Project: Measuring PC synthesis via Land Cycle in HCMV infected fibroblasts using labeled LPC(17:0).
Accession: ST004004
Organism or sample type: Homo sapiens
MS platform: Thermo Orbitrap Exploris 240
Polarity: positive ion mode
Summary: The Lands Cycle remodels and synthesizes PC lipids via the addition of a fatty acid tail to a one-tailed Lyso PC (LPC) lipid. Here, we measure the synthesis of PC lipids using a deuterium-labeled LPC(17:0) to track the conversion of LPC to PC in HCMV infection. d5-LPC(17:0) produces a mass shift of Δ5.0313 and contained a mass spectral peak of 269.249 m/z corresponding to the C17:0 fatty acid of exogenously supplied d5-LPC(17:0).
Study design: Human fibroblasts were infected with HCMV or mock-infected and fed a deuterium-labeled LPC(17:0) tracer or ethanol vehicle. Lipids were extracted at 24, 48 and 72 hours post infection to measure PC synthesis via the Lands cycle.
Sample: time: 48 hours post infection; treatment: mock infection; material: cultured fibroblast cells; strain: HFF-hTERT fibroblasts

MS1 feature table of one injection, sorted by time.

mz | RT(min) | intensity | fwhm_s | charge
496.4207 | 5.10 | 7.4e4 | 17 | -
601.5229 | 5.10 | 5.7e4 | 12 | -
546.3998 | 5.10 | 5.7e4 | 4 | -
526.2878 | 5.11 | 1.0e5 | 9 | -
367.3206 | 5.11 | 7.1e4 | 7 | -
668.4494 | 5.11 | 6.0e4 | 19 | -
636.4593 | 5.11 | 5.5e4 | 14 | -
550.2173 | 5.11 | 5.3e4 | 25 | -
455.4570 | 5.11 | 4.9e4 | 8 | -
401.2445 | 5.13 | 4.0e5 | 7 | 1
504.3059 | 5.13 | 2.7e5 | 7 | 1
582.3162 | 5.13 | 6.7e4 | 6 | -
489.2584 | 5.13 | 5.7e4 | 7 | -
686.5406 | 5.13 | 5.4e4 | 7 | -
374.3071 | 5.14 | 6.8e5 | 7 | 1
257.2475 | 5.14 | 4.0e5 | 7 | 1
423.2695 | 5.14 | 2.7e5 | 7 | 1
397.2732 | 5.14 | 2.1e5 | 7 | -
415.2365 | 5.14 | 1.6e5 | 7 | -
378.2662 | 5.14 | 1.4e5 | 6 | -
421.2535 | 5.14 | 1.1e5 | 5 | -
441.2800 | 5.14 | 1.1e5 | 7 | -
458.4009 | 5.14 | 1.0e5 | 6 | 1
421.3095 | 5.14 | 9.8e4 | 7 | -
437.2185 | 5.14 | 7.7e4 | 6 | -
483.2239 | 5.14 | 7.0e4 | 7 | -
688.4542 | 5.14 | 6.8e4 | 12 | -
440.2836 | 5.14 | 5.6e4 | 6 | -
411.2249 | 5.14 | 5.4e4 | 6 | -
379.2626 | 5.16 | 4.6e5 | 7 | 1
683.5424 | 5.16 | 4.4e5 | 6 | 1
357.2806 | 5.16 | 2.5e5 | 5 | -
239.2369 | 5.16 | 2.4e5 | 7 | 1
369.2400 | 5.16 | 2.3e5 | 7 | -
373.3108 | 5.16 | 1.9e5 | 7 | -
600.5195 | 5.16 | 1.7e5 | 10 | -
422.2732 | 5.16 | 1.5e5 | 7 | 1
770.6659 | 5.16 | 1.1e5 | 3 | -
393.2782 | 5.16 | 1.1e5 | 6 | -
572.4882 | 5.16 | 1.0e5 | 11 | -
709.5385 | 5.16 | 1.0e5 | 4 | 1
560.3343 | 5.16 | 1.0e5 | 7 | -
419.3157 | 5.16 | 9.4e4 | 9 | -
686.5724 | 5.16 | 8.3e4 | 5 | 1
418.3141 | 5.16 | 7.8e4 | 7 | -
602.3815 | 5.16 | 7.8e4 | 8 | -
395.2365 | 5.16 | 7.5e4 | 6 | -
691.5280 | 5.16 | 7.4e4 | 5 | -
268.2634 | 5.16 | 6.9e4 | 5 | -
467.2763 | 5.16 | 6.1e4 | 7 | -
466.2799 | 5.16 | 6.1e4 | 7 | -
835.2376 | 5.16 | 5.2e4 | 16 | -
720.4801 | 5.16 | 5.0e4 | 7 | -
273.0909 | 5.16 | 4.9e4 | 12 | -
537.5351 | 5.17 | 1.3e5 | 7 | 1
400.2482 | 5.17 | 1.2e5 | 7 | -
563.5507 | 5.17 | 1.1e5 | 6 | -
565.5664 | 5.17 | 8.8e4 | 7 | -
388.3228 | 5.17 | 8.8e4 | 5 | -
416.3541 | 5.17 | 7.1e4 | 5 | -
356.2841 | 5.17 | 7.0e4 | 5 | -
432.4047 | 5.17 | 6.9e4 | 7 | -
221.2263 | 5.17 | 6.3e4 | 6 | -
398.3345 | 5.17 | 6.1e4 | 13 | -
445.2515 | 5.17 | 5.6e4 | 7 | -
435.3943 | 5.17 | 5.5e4 | 7 | -
337.2714 | 5.17 | 5.2e4 | 7 | -
452.3944 | 5.17 | 5.0e4 | 28 | -
396.3472 | 5.17 | 4.9e4 | 20 | -
304.2609 | 5.18 | 4.2e5 | 7 | 1
546.3528 | 5.18 | 2.6e5 | 8 | 1
700.4539 | 5.18 | 1.5e5 | 12 | 1
634.5377 | 5.18 | 1.1e5 | 5 | -
703.4733 | 5.18 | 6.6e4 | 11 | -
265.2525 | 5.20 | 2.7e5 | 8 | 1
247.2420 | 5.20 | 1.3e5 | 7 | -
680.4489 | 5.21 | 2.5e5 | 9 | 1
752.5064 | 5.21 | 9.7e4 | 7 | -
682.4653 | 5.21 | 9.0e4 | 11 | 1
536.3345 | 5.21 | 5.2e4 | 7 | -
550.3866 | 5.22 | 2.0e5 | 16 | 1
702.4700 | 5.22 | 1.3e5 | 13 | -
704.4855 | 5.24 | 4.4e5 | 11 | 1
560.4155 | 5.24 | 6.1e4 | 4 | -
258.2700 | 5.25 | 1.1e5 | 5 | -
343.1692 | 5.25 | 1.1e5 | 8 | -
660.4680 | 5.25 | 5.6e4 | 3 | -
622.5150 | 5.26 | 7.3e4 | 19 | -
339.2893 | 5.26 | 6.3e4 | 8 | -
270.2790 | 5.28 | 2.1e5 | 11 | 1
379.2819 | 5.28 | 1.5e5 | 7 | 1
223.0636 | 5.28 | 4.9e4 | 32 | -
708.4810 | 5.29 | 9.7e4 | 7 | -
357.2999 | 5.29 | 7.0e4 | 10 | -
391.3419 | 5.31 | 5.3e5 | 6 | 1
706.4647 | 5.31 | 2.0e5 | 7 | 1
492.4622 | 5.31 | 9.0e4 | 6 | -
703.5379 | 5.31 | 8.5e4 | 12 | 1
408.3683 | 5.31 | 8.2e4 | 7 | 1
703.5073 | 5.31 | 6.0e4 | 4 | -
383.2768 | 5.31 | 5.3e4 | 7 | -
678.4699 | 5.32 | 5.9e5 | 10 | -
696.4805 | 5.32 | 3.3e5 | 8 | 1
664.4545 | 5.32 | 2.7e5 | 12 | 1
714.4700 | 5.32 | 1.3e5 | 7 | 1
439.3203 | 5.33 | 1.2e5 | 7 | 1
575.3551 | 5.35 | 2.8e5 | 5 | 1
383.3131 | 5.35 | 6.4e4 | 6 | -
597.3369 | 5.35 | 5.9e4 | 4 | -
570.3999 | 5.36 | 4.0e5 | 5 | 1
679.4733 | 5.36 | 2.3e5 | 10 | 1
654.4936 | 5.36 | 1.4e5 | 5 | 1
674.4835 | 5.36 | 8.4e4 | 6 | -
659.4810 | 5.36 | 5.7e4 | 7 | 2
286.3014 | 5.37 | 1.5e5 | 22 | -
487.4468 | 5.37 | 1.4e5 | 6 | -
637.4680 | 5.37 | 1.2e5 | 5 | 2
466.3291 | 5.37 | 9.1e4 | 9 | 1
367.2818 | 5.40 | 2.4e5 | 6 | 1
327.2893 | 5.40 | 2.0e5 | 6 | 1
615.4551 | 5.40 | 1.0e5 | 4 | -
345.2998 | 5.40 | 8.9e4 | 6 | -
409.2924 | 5.40 | 5.5e4 | 16 | -
722.4960 | 5.42 | 3.1e5 | 8 | 1
439.3393 | 5.42 | 2.4e5 | 6 | 1
419.2369 | 5.42 | 1.8e5 | 5 | 1
417.3574 | 5.42 | 9.8e4 | 5 | -
740.4856 | 5.42 | 8.8e4 | 10 | 1
593.4419 | 5.42 | 7.8e4 | 4 | 2
635.3297 | 5.43 | 5.9e4 | 7 | -
534.4728 | 5.43 | 5.2e4 | 5 | -
415.3417 | 5.44 | 3.1e5 | 6 | 1
690.4699 | 5.44 | 1.6e5 | 9 | 1
450.3788 | 5.44 | 1.4e5 | 5 | -
328.3209 | 5.44 | 7.4e4 | 5 | -
571.4287 | 5.44 | 6.4e4 | 5 | 2
398.3628 | 5.46 | 2.5e5 | 27 | -
702.4699 | 5.46 | 9.8e4 | 8 | 1
549.4158 | 5.46 | 8.5e4 | 4 | -
788.5515 | 5.46 | 7.7e4 | 4 | -
888.6033 | 5.46 | 5.6e4 | 3 | -
433.3523 | 5.46 | 5.4e4 | 4 | -
481.3307 | 5.46 | 5.2e4 | 5 | -
296.2946 | 5.47 | 7.6e4 | 8 | -
372.3471 | 5.48 | 9.0e4 | 11 | -
380.3523 | 5.48 | 7.3e4 | 30 | -
395.3131 | 5.48 | 5.6e4 | 3 | -
317.3049 | 5.50 | 2.4e5 | 5 | 1
337.2712 | 5.50 | 1.4e5 | 5 | 1
487.4469 | 5.50 | 7.8e4 | 5 | -
365.2833 | 5.50 | 5.4e4 | 3 | -
527.4027 | 5.50 | 5.0e4 | 5 | -
476.4309 | 5.51 | 1.6e5 | 6 | 1
417.3363 | 5.51 | 1.1e5 | 6 | -
374.3264 | 5.51 | 6.0e4 | 7 | -
536.3709 | 5.51 | 5.0e4 | 7 | -
469.2195 | 5.51 | 4.9e4 | 7 | -
397.2924 | 5.53 | 4.1e5 | 6 | 1
342.3365 | 5.53 | 4.9e4 | 8 | -
442.3889 | 5.54 | 1.1e5 | 4 | -
539.5510 | 5.54 | 1.1e5 | 9 | 1
530.4204 | 5.54 | 9.6e4 | 10 | 1
662.4999 | 5.54 | 8.6e4 | 7 | 1
392.3369 | 5.54 | 8.3e4 | 6 | -
1002.6710 | 5.54 | 7.9e4 | 3 | -
760.5841 | 5.54 | 6.0e4 | 8 | -
437.3237 | 5.54 | 5.5e4 | 6 | -
306.2766 | 5.55 | 6.8e5 | 6 | 1
567.5820 | 5.55 | 2.4e5 | 6 | 1
363.2506 | 5.55 | 1.5e5 | 7 | -
226.2529 | 5.55 | 9.4e4 | 7 | -
498.3998 | 5.55 | 6.6e4 | 3 | -
370.3032 | 5.55 | 5.4e4 | 8 | -
295.1943 | 5.57 | 1.5e5 | 4 | -
363.1818 | 5.57 | 1.1e5 | 3 | -
355.2519 | 5.57 | 9.9e4 | 5 | -
431.1691 | 5.57 | 8.4e4 | 3 | -
430.2766 | 5.58 | 1.2e5 | 2 | -
313.2048 | 5.58 | 7.8e4 | 3 | -
643.5696 | 5.58 | 5.9e4 | 5 | -
415.2729 | 5.58 | 5.9e4 | 3 | -
343.3205 | 5.59 | 4.1e5 | 5 | 1
653.5019 | 5.59 | 2.1e5 | 4 | -
721.4894 | 5.59 | 1.2e5 | 6 | -
386.3434 | 5.59 | 1.1e5 | 7 | -
406.2974 | 5.61 | 6.5e5 | 7 | 1
726.6401 | 5.61 | 4.1e5 | 3 | 1
449.2849 | 5.61 | 4.0e5 | 6 | -
811.7170 | 5.61 | 3.7e5 | 5 | -
384.3156 | 5.61 | 3.3e5 | 5 | -
494.3113 | 5.61 | 3.0e5 | 4 | -
768.5759 | 5.61 | 2.6e5 | 4 | -
692.4852 | 5.61 | 2.5e5 | 6 | -
423.3080 | 5.61 | 2.3e5 | 5 | -
664.5844 | 5.61 | 2.1e5 | 7 | 1
415.3577 | 5.61 | 2.1e5 | 5 | -
642.6025 | 5.61 | 2.1e5 | 6 | -
790.6012 | 5.61 | 2.0e5 | 3 | -
786.6417 | 5.61 | 1.8e5 | 3 | -
384.3278 | 5.61 | 1.8e5 | 5 | -
723.6101 | 5.61 | 1.8e5 | 4 | -
429.3189 | 5.61 | 1.7e5 | 8 | -
502.4463 | 5.61 | 1.6e5 | 6 | -
693.6131 | 5.61 | 1.5e5 | 6 | -
466.2747 | 5.61 | 1.4e5 | 6 | -
810.7341 | 5.61 | 1.3e5 | 4 | -
516.2930 | 5.61 | 1.3e5 | 6 | -
851.7282 | 5.61 | 1.2e5 | 5 | -
708.4799 | 5.61 | 1.2e5 | 4 | -
528.4102 | 5.61 | 1.2e5 | 8 | -
552.4021 | 5.61 | 1.1e5 | 7 | -
558.4207 | 5.61 | 9.9e4 | 4 | -
706.5013 | 5.61 | 9.1e4 | 14 | -
311.2943 | 5.61 | 8.5e4 | 9 | -
602.4470 | 5.61 | 7.1e4 | 8 | -
399.3662 | 5.61 | 6.9e4 | 25 | -
416.3540 | 5.62 | 6.8e5 | 6 | 1
768.6318 | 5.62 | 6.5e5 | 5 | -
707.5968 | 5.62 | 6.3e5 | 3 | 1
714.6220 | 5.62 | 6.1e5 | 5 | 1
772.5905 | 5.62 | 6.0e5 | 5 | -
469.3113 | 5.62 | 5.3e5 | 5 | 1
725.6083 | 5.62 | 4.9e5 | 3 | 1
764.6049 | 5.62 | 4.5e5 | 5 | -
249.2576 | 5.62 | 4.4e5 | 5 | -
763.5647 | 5.62 | 4.2e5 | 4 | -
824.7126 | 5.62 | 4.0e5 | 3 | 1
801.5752 | 5.62 | 4.0e5 | 4 | 1
423.2140 | 5.62 | 3.9e5 | 7 | -
441.3380 | 5.62 | 3.6e5 | 3 | -
423.2677 | 5.62 | 3.1e5 | 5 | -
798.6983 | 5.62 | 3.1e5 | 3 | 1
799.7191 | 5.62 | 3.0e5 | 6 | -
424.3076 | 5.62 | 2.9e5 | 5 | -
809.6076 | 5.62 | 2.7e5 | 5 | 1
1080.9175 | 5.62 | 2.3e5 | 4 | -
399.3274 | 5.62 | 2.2e5 | 5 | -
427.2903 | 5.62 | 2.0e5 | 5 | -
533.2371 | 5.62 | 1.8e5 | 6 | -
807.5918 | 5.62 | 1.7e5 | 3 | -
327.3256 | 5.62 | 1.7e5 | 5 | -
808.6113 | 5.62 | 1.6e5 | 3 | -
853.7283 | 5.62 | 1.6e5 | 4 | -
1085.8737 | 5.62 | 1.5e5 | 3 | -
299.2943 | 5.62 | 1.4e5 | 5 | -
537.1915 | 5.62 | 1.3e5 | 6 | -
761.2183 | 5.62 | 1.3e5 | 14 | -
467.3511 | 5.62 | 1.2e5 | 6 | -
464.2640 | 5.62 | 1.2e5 | 7 | -
228.9653 | 5.62 | 1.2e5 | 5 | -
420.3492 | 5.62 | 1.0e5 | 6 | -
448.2693 | 5.62 | 9.9e4 | 7 | -
607.5655 | 5.62 | 9.4e4 | 3 | -
458.4202 | 5.62 | 9.3e4 | 4 | -
679.5856 | 5.62 | 8.7e4 | 4 | -
587.5072 | 5.62 | 8.4e4 | 9 | -
817.5933 | 5.62 | 7.7e4 | 6 | -
472.4165 | 5.62 | 7.7e4 | 6 | -
467.2620 | 5.62 | 6.1e4 | 11 | -
295.1903 | 5.62 | 6.1e4 | 9 | -
767.6348 | 5.63 | 7.0e5 | 4 | -
769.6462 | 5.63 | 6.9e5 | 4 | 1
486.4322 | 5.63 | 6.0e5 | 7 | 1
443.2678 | 5.63 | 5.5e5 | 6 | 1
446.3454 | 5.63 | 4.3e5 | 6 | 1
1107.9331 | 5.63 | 3.8e5 | 3 | -
791.5964 | 5.63 | 3.6e5 | 5 | 1
798.7142 | 5.63 | 3.0e5 | 5 | -
495.3075 | 5.63 | 2.9e5 | 5 | -
449.3408 | 5.63 | 2.9e5 | 7 | 1
428.2793 | 5.63 | 2.8e5 | 7 | -
783.6114 | 5.63 | 2.8e5 | 4 | 1
719.5778 | 5.63 | 2.8e5 | 4 | -
468.3148 | 5.63 | 2.8e5 | 6 | -
445.3489 | 5.63 | 2.6e5 | 5 | 1
718.5007 | 5.63 | 2.5e5 | 7 | 1
511.2551 | 5.63 | 2.2e5 | 5 | -
473.2825 | 5.63 | 2.1e5 | 7 | -
484.4165 | 5.63 | 2.0e5 | 3 | -
813.5795 | 5.63 | 1.9e5 | 3 | 1
465.2496 | 5.63 | 1.9e5 | 6 | -
528.4790 | 5.63 | 1.9e5 | 6 | -
443.3888 | 5.63 | 1.7e5 | 6 | -
713.6261 | 5.63 | 1.6e5 | 3 | -
517.2894 | 5.63 | 1.6e5 | 6 | -
698.2543 | 5.63 | 1.5e5 | 99 | -
439.2560 | 5.63 | 1.5e5 | 6 | -
677.5817 | 5.63 | 1.5e5 | 7 | -
439.3198 | 5.63 | 1.2e5 | 4 | -
345.3362 | 5.63 | 1.2e5 | 5 | -
542.4261 | 5.63 | 1.1e5 | 15 | -
674.5039 | 5.63 | 9.8e4 | 7 | -
700.2518 | 5.63 | 7.7e4 | 7 | -
446.4202 | 5.63 | 7.7e4 | 6 | -
363.1566 | 5.63 | 7.5e4 | 34 | -
504.4427 | 5.63 | 7.3e4 | 7 | -
428.3222 | 5.63 | 7.0e4 | 5 | -
716.4847 | 5.63 | 6.8e4 | 8 | -
422.2715 | 5.63 | 6.6e4 | 6 | -
421.3095 | 5.65 | 3.2e5 | 6 | -
485.4358 | 5.65 | 1.9e5 | 6 | -
471.2141 | 5.65 | 1.6e5 | 10 | -
500.4480 | 5.65 | 1.5e5 | 7 | -
472.2855 | 5.65 | 1.5e5 | 7 | -
746.5322 | 5.65 | 1.4e5 | 5 | -
485.2720 | 5.65 | 1.3e5 | 6 | -
742.5017 | 5.65 | 1.2e5 | 9 | 1
484.3843 | 5.65 | 1.1e5 | 3 | -
730.5006 | 5.65 | 1.0e5 | 6 | -
732.5163 | 5.65 | 9.9e4 | 7 | -
562.4098 | 5.65 | 9.4e4 | 9 | -
586.4522 | 5.65 | 9.2e4 | 24 | -
383.3307 | 5.65 | 8.3e4 | 4 | -
377.1957 | 5.65 | 7.7e4 | 7 | -
703.2132 | 5.65 | 7.3e4 | 10 | -
483.3468 | 5.66 | 1.5e5 | 30 | -
797.5662 | 5.66 | 9.1e4 | 6 | -
660.4888 | 5.66 | 8.6e4 | 11 | -
565.2499 | 5.66 | 7.3e4 | 7 | -
578.4176 | 5.68 | 1.2e5 | 10 | -
221.1172 | 5.68 | 8.7e4 | 34 | -
306.2766 | 5.69 | 3.0e5 | 10 | 1
825.6764 | 5.69 | 3.0e5 | 5 | 1
702.2127 | 5.69 | 1.3e5 | 9 | -
1125.6868 | 5.69 | 6.5e4 | 3 | -
724.5115 | 5.70 | 1.6e5 | 13 | 1
342.3366 | 5.70 | 8.3e4 | 5 | -
402.3215 | 5.72 | 1.5e5 | 4 | -
353.3026 | 5.72 | 5.2e4 | 5 | -
394.3468 | 5.73 | 1.7e5 | 11 | 1
419.3729 | 5.73 | 1.0e5 | 3 | -
498.4000 | 5.73 | 6.9e4 | 60 | -
423.3233 | 5.74 | 2.5e5 | 4 | 1
441.3549 | 5.74 | 2.3e5 | 5 | 1
883.7180 | 5.74 | 2.0e5 | 6 | 1
474.3788 | 5.74 | 6.4e4 | 22 | -
436.3427 | 5.74 | 5.4e4 | 24 | -
397.2915 | 5.76 | 6.3e4 | 27 | -
336.3260 | 5.77 | 1.3e5 | 7 | 1
494.3604 | 5.79 | 5.4e4 | 8 | -
417.2741 | 5.80 | 2.5e5 | 8 | 1
941.7600 | 5.80 | 1.1e5 | 6 | 1
496.4127 | 5.80 | 9.0e4 | 7 | -
622.4439 | 5.80 | 7.7e4 | 7 | -
325.3101 | 5.80 | 6.0e4 | 4 | -
719.6291 | 5.80 | 5.0e4 | 11 | 1
240.2686 | 5.81 | 4.9e5 | 11 | 1
383.3157 | 5.81 | 9.2e4 | 3 | -
395.3130 | 5.81 | 9.0e4 | 4 | -
412.3189 | 5.81 | 5.2e4 | 14 | -
807.5505 | 5.83 | 7.5e4 | 11 | -
540.5349 | 5.83 | 6.2e4 | 16 | -
355.3207 | 5.83 | 4.9e4 | 7 | -
486.4515 | 5.84 | 8.6e4 | 4 | -
758.5322 | 5.85 | 8.5e4 | 15 | 1
1372.7945 | 5.85 | 7.8e4 | 4 | -
999.8016 | 5.85 | 7.8e4 | 5 | 1
564.4022 | 5.85 | 7.7e4 | 9 | -
678.5061 | 5.85 | 5.0e4 | 6 | -
648.4597 | 5.87 | 7.1e4 | 7 | -
808.5529 | 5.87 | 5.5e4 | 7 | -
407.3132 | 5.87 | 5.2e4 | 7 | -
798.5867 | 5.88 | 5.2e5 | 4 | 1
429.2400 | 5.88 | 5.0e5 | 5 | 1
1169.7139 | 5.88 | 4.6e5 | 4 | 1
464.3734 | 5.88 | 4.1e5 | 7 | 1
490.3890 | 5.88 | 4.0e5 | 6 | 1
435.3217 | 5.88 | 3.8e5 | 6 | 1
1191.6966 | 5.88 | 2.7e5 | 4 | 1
261.1484 | 5.88 | 2.2e5 | 5 | 1
536.1652 | 5.88 | 8.6e4 | 57 | -
1213.6781 | 5.88 | 6.9e4 | 6 | -
842.5891 | 5.88 | 6.4e4 | 27 | -
301.1409 | 5.88 | 4.9e4 | 11 | -
266.2841 | 5.89 | 2.5e5 | 11 | 1
537.1915 | 5.89 | 1.1e5 | 4 | -
815.5999 | 5.89 | 9.3e4 | 4 | -
833.5658 | 5.89 | 9.3e4 | 6 | 1
458.4202 | 5.89 | 7.9e4 | 6 | -
481.2536 | 5.89 | 7.4e4 | 4 | -
438.3344 | 5.89 | 7.3e4 | 7 | -
430.3888 | 5.89 | 5.6e4 | 10 | -
296.2946 | 5.89 | 5.5e4 | 4 | -
737.6242 | 5.89 | 5.0e4 | 3 | -
472.4359 | 5.91 | 3.7e5 | 4 | 1
1356.7995 | 5.91 | 3.4e5 | 3 | 1
491.4570 | 5.91 | 3.2e5 | 3 | -
1378.7818 | 5.91 | 2.8e5 | 3 | 1
476.3943 | 5.91 | 2.5e5 | 8 | 1
393.2974 | 5.91 | 2.0e5 | 4 | 1
722.5326 | 5.91 | 1.9e5 | 7 | 1
1373.8267 | 5.91 | 1.5e5 | 3 | 1
443.2897 | 5.91 | 1.5e5 | 8 | 1
560.4882 | 5.91 | 1.2e5 | 7 | -
783.5729 | 5.91 | 9.2e4 | 5 | -
814.5579 | 5.91 | 8.2e4 | 20 | 1
258.2701 | 5.91 | 7.9e4 | 47 | -
420.3682 | 5.91 | 7.1e4 | 6 | -
440.3020 | 5.91 | 5.0e4 | 21 | -
401.3414 | 5.92 | 2.3e5 | 5 | 1
